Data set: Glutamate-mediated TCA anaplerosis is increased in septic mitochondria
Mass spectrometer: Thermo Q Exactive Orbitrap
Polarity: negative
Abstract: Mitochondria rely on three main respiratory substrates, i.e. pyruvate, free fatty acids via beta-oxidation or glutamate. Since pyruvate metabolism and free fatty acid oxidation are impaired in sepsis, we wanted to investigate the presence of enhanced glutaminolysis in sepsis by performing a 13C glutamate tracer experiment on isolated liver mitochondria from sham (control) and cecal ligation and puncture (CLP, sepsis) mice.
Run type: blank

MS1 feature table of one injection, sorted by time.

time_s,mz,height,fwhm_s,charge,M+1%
1770,212.166,1.5e7,10,1,12
1770,621.464,4.1e6,5,1,37
1770,785.683,2.4e6,4,1,50
1770,835.698,2.0e6,3,1,53
1770,345.248,1.3e6,10,-,-
1771,625.528,2.4e6,4,1,40
1771,247.171,2.3e6,5,1,21
1771,273.138,1.6e6,5,-,-
1771,257.243,1.4e6,2,-,-
1771,665.468,1.9e6,5,1,53
1771,515.419,1.8e6,5,1,39
1771,637.540,1.7e6,4,1,39
1771,419.293,1.6e6,7,1,25
1772,72.610,5.5e6,5,-,-
1772,372.255,4.7e6,7,-,-
1772,72.610,3.4e6,3,-,-
1772,297.161,2.1e6,5,-,-
1772,658.549,1.8e6,5,-,-
1773,256.240,1.1e7,6,-,-
1773,418.305,9.3e6,6,1,20
1773,297.144,6.1e6,7,-,-
1773,401.315,4.1e6,5,1,22
1773,311.160,1.9e6,6,-,-
1773,1009.774,1.5e6,4,1,63
1773,315.255,1.5e7,6,1,22
1773,313.239,8.6e6,8,1,21
1773,72.610,6.1e6,5,-,-
1773,359.292,2.6e6,6,1,19
1773,297.141,2.5e6,10,-,-
1773,72.722,2.2e6,6,-,-
1773,297.136,2.0e6,6,-,-
1773,297.167,1.9e6,13,-,-
1773,297.138,1.6e6,10,-,-
1773,72.721,1.5e6,5,-,-
1773,119.050,1.2e6,9,-,-
1774,297.163,6.9e6,10,1,19
1774,373.259,1.3e6,7,-,-
1774,183.012,1.1e7,10,1,11
1774,670.415,3.3e6,6,1,45
1775,371.293,4.0e6,23,1,21
1775,313.182,3.1e6,6,1,31
1775,298.651,1.6e6,8,-,-
1775,613.415,1.2e6,5,1,44
1775,436.320,1.6e6,11,1,24
1776,369.277,1.4e7,6,1,21
1776,333.256,5.2e6,5,1,24
1776,595.315,4.5e6,7,1,31
1776,74.290,2.5e6,11,-,-
1776,169.124,2.4e6,6,-,-
1776,295.666,1.7e6,10,-,-
1776,298.653,1.6e6,7,-,-
1777,156.103,1.3e7,6,1,9
1777,703.472,9.8e6,5,1,43
1777,379.157,3.5e6,12,1,20
1777,699.291,2.8e6,10,1,39
1777,667.437,2.7e6,5,1,48
1777,375.266,2.2e6,5,1,27
1777,465.335,2.2e6,5,1,30
1777,617.296,1.9e6,9,1,39
1777,796.521,1.6e6,8,1,54
1777,629.429,1.5e6,9,1,44
1777,300.161,1.4e6,7,-,-
1777,297.147,7.7e6,7,1,13
1777,197.155,7.4e6,9,1,13
1777,268.193,2.5e6,6,-,-
1777,405.254,1.7e6,5,1,20
1777,355.261,1.3e6,6,-,-
1777,270.245,1.3e6,6,-,-
1778,198.187,2.5e6,5,-,-
1778,330.266,1.9e6,5,-,-
1778,254.250,1.6e6,6,-,-
1778,324.255,2.7e6,6,1,23
1778,317.213,2.6e6,7,1,22
1779,277.182,1.3e7,9,1,19
1779,279.164,1.3e7,5,-,-
1779,564.375,3.6e6,6,1,34
1779,399.361,3.4e6,6,1,26
1779,711.535,2.2e6,9,1,44
1779,721.483,1.3e6,5,1,43
1779,297.165,5.6e6,13,-,-
1779,323.224,3.6e6,6,1,20
1779,297.170,1.5e6,10,-,-
1780,335.224,1.5e6,7,-,-
1780,373.272,1.2e6,6,-,-
1780,299.223,1.5e7,6,1,17
1781,183.176,1.3e6,5,-,-
1782,459.361,1.8e6,5,1,38
1782,241.182,2.6e6,6,1,15
1782,443.387,2.4e6,8,1,30
1783,312.173,8.7e6,6,-,-
1783,359.292,2.2e6,6,1,21
1783,348.240,2.0e6,6,1,17
1783,295.240,1.4e6,9,-,-
1784,423.324,5.1e6,5,1,22
1784,417.277,4.5e6,6,1,25
1784,298.203,2.2e6,5,-,-
1785,283.192,2.0e6,6,1,21
1785,581.466,1.9e6,5,1,37
1785,496.450,1.6e6,5,1,30
1785,87.045,1.4e7,17,1,5
1785,299.235,1.1e7,6,1,18
1785,335.212,4.1e6,5,1,13
1785,354.266,3.4e6,5,1,21
1785,407.293,2.3e6,6,1,27
1785,477.299,1.2e6,6,-,-
1785,462.278,1.2e6,4,1,37
1786,429.371,7.8e6,5,1,24
1786,406.298,1.9e6,5,1,28
1786,393.350,1.8e6,6,1,22
1786,437.304,1.5e6,6,1,29
1786,296.224,2.1e6,7,1,22
1786,189.114,1.6e6,9,-,-
1786,211.182,1.3e6,5,-,-
1787,353.282,5.5e6,6,1,22
1787,319.229,4.4e6,5,1,19
1787,493.403,3.3e6,5,1,27
1787,111.082,2.5e6,7,-,-
1787,479.387,1.9e6,10,1,33
1787,196.135,1.8e6,8,-,-
1787,319.192,3.1e6,6,1,19
1787,333.229,3.1e6,7,1,23
1787,385.261,1.4e6,6,-,-
1787,275.202,1.2e6,6,-,-
1788,243.197,1.4e7,7,1,15
1788,347.235,1.4e6,6,-,-
1788,441.299,1.3e6,5,-,-
1788,413.303,1.2e6,10,-,-
1789,346.261,9.4e6,7,1,20
1789,411.288,1.5e6,8,-,-
1789,481.403,1.4e6,6,1,30
1789,355.297,1.1e7,7,1,23
1789,389.282,7.3e6,6,1,21
1789,401.259,7.0e6,6,1,23
1789,365.282,5.9e6,6,1,22
1789,236.166,3.6e6,6,1,15
1789,156.140,3.3e6,5,-,-
1789,508.414,2.0e6,6,-,-
1789,363.255,1.5e6,6,-,-
1789,371.329,1.3e6,6,-,-
1791,414.303,4.5e6,5,1,28
1791,367.298,1.6e6,8,-,-
1791,675.463,1.5e6,5,1,39
1791,415.319,4.8e6,8,-,-
1791,184.171,4.7e6,5,1,12
1791,677.457,2.9e6,6,1,45
1792,250.146,1.3e6,6,-,-
1792,267.197,1.3e6,13,-,-
1792,312.181,1.2e6,10,-,-
1792,293.213,8.8e6,9,1,20
1792,311.223,5.4e6,8,1,20
1792,323.224,1.5e6,6,-,-
1793,347.245,5.5e6,6,1,21
1793,323.235,5.1e6,5,1,18
1793,257.213,2.5e6,7,-,-
1793,349.166,2.0e6,7,1,25
1793,197.028,1.5e6,9,-,-
1793,381.277,1.5e6,10,-,-
1793,358.240,1.4e6,6,1,27
1794,499.377,3.2e6,5,1,22
1794,287.224,5.4e6,7,1,17
1794,533.304,2.1e6,7,1,31
1795,234.114,3.9e6,6,1,14
1795,409.345,3.5e6,6,1,27
1795,359.292,2.2e6,7,1,21
1795,439.319,1.8e6,7,1,31
1795,257.155,1.2e7,5,1,19
1795,328.250,9.4e6,6,1,19
1795,278.225,7.8e6,5,1,14
1795,344.245,5.7e6,6,1,22
1795,268.229,5.2e6,5,1,13
1795,299.187,1.5e6,19,-,-
1796,185.155,1.5e7,6,1,12
1796,359.256,7.2e6,5,1,18
1796,285.208,2.5e6,13,1,19
1796,429.371,6.2e6,6,1,26
1796,443.387,5.0e6,6,1,28
1796,321.175,4.6e6,6,1,17
1796,373.046,4.0e6,5,1,26
1796,425.340,3.6e6,6,1,24
1797,376.262,1.2e7,15,1,20
1797,284.224,3.7e6,6,1,20
1797,115.921,3.0e6,19,-,-
1797,437.376,2.8e6,4,1,35
1797,360.276,2.2e6,5,-,-
1797,355.250,2.0e6,6,1,22
1797,421.309,1.7e6,5,1,32
1797,391.275,1.3e6,7,-,-
1798,110.976,1.4e7,36,-,-
1798,232.171,5.1e6,6,1,16
1798,341.180,5.0e6,9,1,20
1798,362.246,4.7e6,10,1,21
1798,437.109,2.8e6,6,1,16
1798,418.319,2.0e6,7,1,30
1798,369.266,1.4e6,5,-,-
1798,449.353,1.2e6,7,-,-
1798,393.350,8.1e6,5,1,24
1798,388.235,2.1e6,6,1,23
1798,315.255,1.5e6,11,-,-
1798,483.382,1.5e6,5,-,-
1798,461.353,1.3e6,5,-,-
